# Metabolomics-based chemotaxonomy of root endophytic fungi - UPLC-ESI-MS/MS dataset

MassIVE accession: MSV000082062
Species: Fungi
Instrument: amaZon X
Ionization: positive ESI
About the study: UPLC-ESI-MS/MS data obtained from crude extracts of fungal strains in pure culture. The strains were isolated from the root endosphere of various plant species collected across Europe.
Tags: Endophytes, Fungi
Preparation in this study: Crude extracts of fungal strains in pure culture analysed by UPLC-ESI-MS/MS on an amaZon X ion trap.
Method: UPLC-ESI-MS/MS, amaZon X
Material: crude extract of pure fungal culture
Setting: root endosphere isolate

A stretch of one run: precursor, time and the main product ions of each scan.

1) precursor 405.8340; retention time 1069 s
# >40%
199.011; 387.137; 389.127
# 10-40%
201.083; 213.019; 267.044; 281.078; 361.166; 377.110; 388.140
# <10%
133.138; 170.967; 177.169; 200.015; 211.072; 212.110; 213.831; 215.045; 239.065; 265.034; 279.047; 283.071; 293.056; 345.066; 357.766; 358.723; 359.165; 363.696; 364.088; 379.184; 383.966; 386.661; 399.491; 401.354; 402.168; 402.912

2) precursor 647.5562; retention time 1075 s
# >40%
441.283; 591.337
# 10-40%
235.011; 329.156; 347.157; 385.184; 442.252; 592.426
# <10%
216.953; 254.956; 273.094; 291.080; 310.885; 311.207; 330.065; 335.094; 345.114; 386.184; 403.191; 404.320; 423.270; 443.283; 479.241; 480.188; 494.242; 535.225; 536.273; 541.208; 557.258; 593.278; 603.247; 604.379; 627.579; 629.426; 629.728; 643.808

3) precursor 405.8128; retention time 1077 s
# >40%
199.015; 387.142; 389.127
# 10-40%
201.105; 213.031; 281.047; 361.153; 388.124
# <10%
139.110; 171.009; 177.184; 187.127; 211.059; 214.045; 214.982; 219.239; 227.019; 239.013; 265.022; 267.022; 279.062; 282.144; 283.056; 293.057; 331.086; 333.051; 349.141; 359.106; 363.103; 377.190; 378.100; 379.152; 382.670; 385.800; 401.045; 402.211

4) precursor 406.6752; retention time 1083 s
# >40%
199.008; 387.111; 389.133
# 10-40%
177.171; 201.043; 212.996; 281.037; 361.147; 379.138; 388.141; 390.159
# <10%
133.117; 139.165; 147.177; 171.040; 187.153; 200.010; 211.030; 215.023; 224.952; 226.976; 239.035; 241.069; 265.088; 267.032; 269.063; 282.072; 283.031; 317.102; 319.025; 333.117; 359.122; 362.206; 377.137; 380.191; 402.444

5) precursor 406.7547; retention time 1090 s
# >40%
387.104; 389.150
# 10-40%
177.146; 198.994; 201.017; 213.055; 281.027; 361.174; 379.195; 388.133; 390.130
# <10%
171.064; 175.187; 199.940; 202.040; 210.957; 215.001; 219.192; 225.052; 226.980; 238.927; 241.040; 265.101; 267.020; 269.077; 281.988; 283.187; 293.095; 317.126; 333.040; 359.109; 362.164; 363.120; 377.219; 378.188; 380.149

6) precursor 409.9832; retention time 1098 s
# >40%
190.080; 283.186; 390.148; 391.126
# 10-40%
134.153; 162.109; 284.180; 289.042; 362.167; 363.141; 380.141; 381.154; 392.136
# <10%
135.084; 163.113; 172.984; 177.134; 178.155; 189.221; 191.087; 201.019; 201.978; 213.009; 214.970; 216.042; 241.081; 281.107; 296.046; 322.162; 323.209; 364.055; 379.190; 382.117; 387.264; 389.844; 395.132

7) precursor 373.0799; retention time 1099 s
# >40%
165.041; 345.215; 353.189; 355.201
# 10-40%
177.146; 193.079; 203.085; 205.092; 233.134; 327.094; 347.701; 348.728; 349.742; 354.217
# <10%
137.091; 163.140; 166.002; 191.044; 191.207; 201.125; 207.101; 221.106; 241.802; 244.927; 247.046; 259.146; 285.078; 286.958; 326.103; 343.192; 344.683; 345.960; 350.354; 357.847; 368.772; 370.863

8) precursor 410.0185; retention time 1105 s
# >40%
190.087; 283.189; 390.147; 391.140
# 10-40%
162.073; 284.193; 289.119; 363.172; 380.197
# <10%
134.148; 163.149; 172.995; 177.168; 178.209; 191.063; 198.940; 200.949; 201.981; 212.936; 215.042; 221.134; 240.974; 268.963; 287.157; 289.933; 298.266; 318.713; 362.153; 364.149; 379.129; 380.784; 381.150; 389.127; 389.676; 392.137; 393.280

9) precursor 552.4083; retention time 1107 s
# >40%
361.897
# 10-40%
359.916; 362.892; 490.769; 491.457; 491.973; 492.774; 494.042; 523.245; 523.637
# <10%
361.016; 453.192; 473.007; 473.947; 474.577; 474.828; 477.548; 489.654; 490.393; 492.424; 493.085; 493.471; 494.656; 495.017; 495.390; 496.078; 499.108; 504.249; 504.978; 510.121; 510.544; 520.305; 520.604; 522.788; 524.305; 550.693

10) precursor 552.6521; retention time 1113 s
# >40%
361.883
# 10-40%
359.925; 362.873; 490.721; 491.859; 492.369; 494.518; 523.030; 523.470; 523.823
# <10%
455.198; 472.360; 473.946; 474.511; 475.496; 489.661; 490.056; 491.151; 491.547; 492.920; 493.250; 494.094; 495.161; 496.340; 497.537; 500.052; 500.955; 502.753; 504.856; 508.702; 520.617; 521.534; 522.216; 522.643; 524.355; 550.678

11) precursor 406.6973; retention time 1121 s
# >40%
387.123; 389.119
# 10-40%
198.991; 201.026; 212.986; 281.034; 361.121; 379.202; 388.129; 390.128
# <10%
133.063; 170.969; 177.124; 187.177; 199.993; 211.042; 214.077; 214.991; 219.151; 221.144; 225.100; 227.051; 237.053; 239.009; 241.052; 250.970; 265.055; 267.042; 283.070; 293.077; 319.038; 333.144; 349.132; 359.131; 362.136; 377.111

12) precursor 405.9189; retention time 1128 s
# >40%
199.012; 387.135; 389.134
# 10-40%
200.973; 213.019; 267.062; 281.031; 361.141; 379.146; 388.126
# <10%
139.144; 147.137; 161.165; 171.046; 177.151; 189.123; 200.017; 210.957; 215.017; 225.008; 227.007; 237.051; 238.972; 241.001; 265.066; 279.064; 282.051; 283.083; 293.026; 294.947; 307.049; 317.018; 333.077; 359.165; 369.112; 377.112
